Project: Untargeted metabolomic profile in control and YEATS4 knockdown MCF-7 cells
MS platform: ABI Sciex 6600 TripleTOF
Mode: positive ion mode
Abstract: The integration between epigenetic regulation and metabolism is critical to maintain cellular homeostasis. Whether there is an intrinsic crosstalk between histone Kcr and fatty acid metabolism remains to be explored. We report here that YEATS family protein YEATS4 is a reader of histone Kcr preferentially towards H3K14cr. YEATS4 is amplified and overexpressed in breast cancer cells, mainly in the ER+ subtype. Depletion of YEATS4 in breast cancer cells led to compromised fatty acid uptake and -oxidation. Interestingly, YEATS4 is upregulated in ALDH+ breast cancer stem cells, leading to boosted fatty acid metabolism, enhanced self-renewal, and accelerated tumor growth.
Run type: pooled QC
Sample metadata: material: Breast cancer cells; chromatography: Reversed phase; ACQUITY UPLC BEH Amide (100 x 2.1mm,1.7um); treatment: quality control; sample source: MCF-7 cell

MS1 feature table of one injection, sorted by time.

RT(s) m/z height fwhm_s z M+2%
21 473.976 8.6e3 2 1 -
21 272.980 4.1e3 3 - -
21 696.955 2.1e3 2 - -
22 694.167 1.9e3 2 1 -
25 265.037 1.3e4 6 - -
25 431.150 5.6e3 2 - -
25 224.005 3.7e3 5 - -
25 319.325 2.2e3 2 - -
25 83.020 1.9e3 6 - -
25 684.295 1.9e3 6 1 56
25 612.264 1.7e3 6 - -
25 247.125 1.6e3 6 - -
25 310.241 3.3e3 6 1 -
25 474.020 3.0e3 5 - -
25 130.080 2.9e3 6 1 -
25 216.006 2.6e3 2 - -
25 504.390 2.0e3 3 - -
25 329.049 1.8e3 6 - -
25 114.104 1.6e3 6 - -
25 363.358 1.5e3 3 - -
26 123.070 1.1e4 6 - -
26 383.145 6.8e3 3 - -
26 217.134 3.0e3 6 1 -
26 241.034 1.7e3 6 - -
27 100.087 3.8e3 6 - -
27 426.076 2.4e3 3 - -
27 371.364 2.1e3 6 - -
27 424.419 2.0e3 3 1 -
27 428.072 1.7e3 3 - -
27 119.049 1.5e3 6 - -
27 610.267 4.1e3 6 - -
27 249.012 3.2e3 3 - -
27 385.325 2.7e3 4 1 -
28 307.199 1.2e4 2 - -
28 805.660 1.1e4 4 1 29
28 803.643 6.0e3 4 1 -
28 757.653 5.0e3 4 1 30
28 703.595 4.5e3 4 1 12
28 731.633 3.5e3 4 1 -
28 649.608 2.4e3 4 1 -
28 623.587 2.0e3 5 1 -
28 468.451 1.9e3 3 - -
28 833.695 1.9e3 4 1 25
28 788.630 1.6e3 4 1 -
29 680.574 1.2e4 2 1 -
29 729.617 1.1e4 4 1 -
29 1194.986 8.1e3 3 - -
29 647.547 7.4e3 3 1 -
29 603.616 5.2e3 3 1 19
29 651.622 2.8e3 4 1 -
29 515.482 2.5e3 6 1 -
29 124.102 2.4e3 6 - -
29 798.618 2.1e3 2 1 -
29 601.599 2.0e3 3 1 -
29 755.636 1.9e3 4 1 -
29 884.567 1.7e3 3 - -
30 339.334 1.0e4 2 - -
30 447.408 9.3e3 2 - -
30 549.561 6.6e3 4 1 11
30 313.314 5.6e3 2 - -
30 577.595 4.0e3 3 1 -
30 521.525 2.6e3 4 - -
30 625.602 2.2e3 4 - -
30 419.370 1.7e3 6 - -
32 284.305 1.4e4 3 - -
32 244.199 1.0e4 2 - -
32 392.099 9.7e3 3 - -
32 321.327 7.3e3 2 - -
32 209.160 4.2e3 3 - -
32 198.192 2.6e3 3 - -
33 485.308 1.4e4 2 - -
33 538.541 1.1e4 2 - -
33 390.255 1.0e4 3 - -
33 536.523 9.3e3 2 1 -
33 312.338 8.1e3 3 - -
33 375.266 7.5e3 3 - -
33 354.350 5.5e3 2 - -
33 263.245 5.5e3 4 - -
33 208.176 5.3e3 4 - -
33 417.354 4.9e3 4 1 -
33 352.336 3.0e3 4 - -
33 163.153 2.1e3 4 - -
33 292.213 2.0e3 3 - -
33 142.127 1.7e3 4 - -
33 308.309 1.7e3 3 - -
34 540.554 1.1e4 3 1 -
34 568.588 8.3e3 3 1 17
34 463.345 7.9e3 3 1 -
34 512.524 7.4e3 3 1 -
34 217.114 6.1e3 14 1 -
34 526.537 5.4e3 3 - -
34 510.507 5.0e3 2 - -
34 663.480 4.3e3 3 1 -
34 537.187 3.5e3 15 3 -
34 554.569 2.7e3 3 - -
34 419.332 1.9e3 5 - -
34 155.112 1.9e3 3 - -
34 646.636 1.8e3 2 - -
34 247.103 1.7e3 6 - -
34 685.233 1.6e3 11 - -
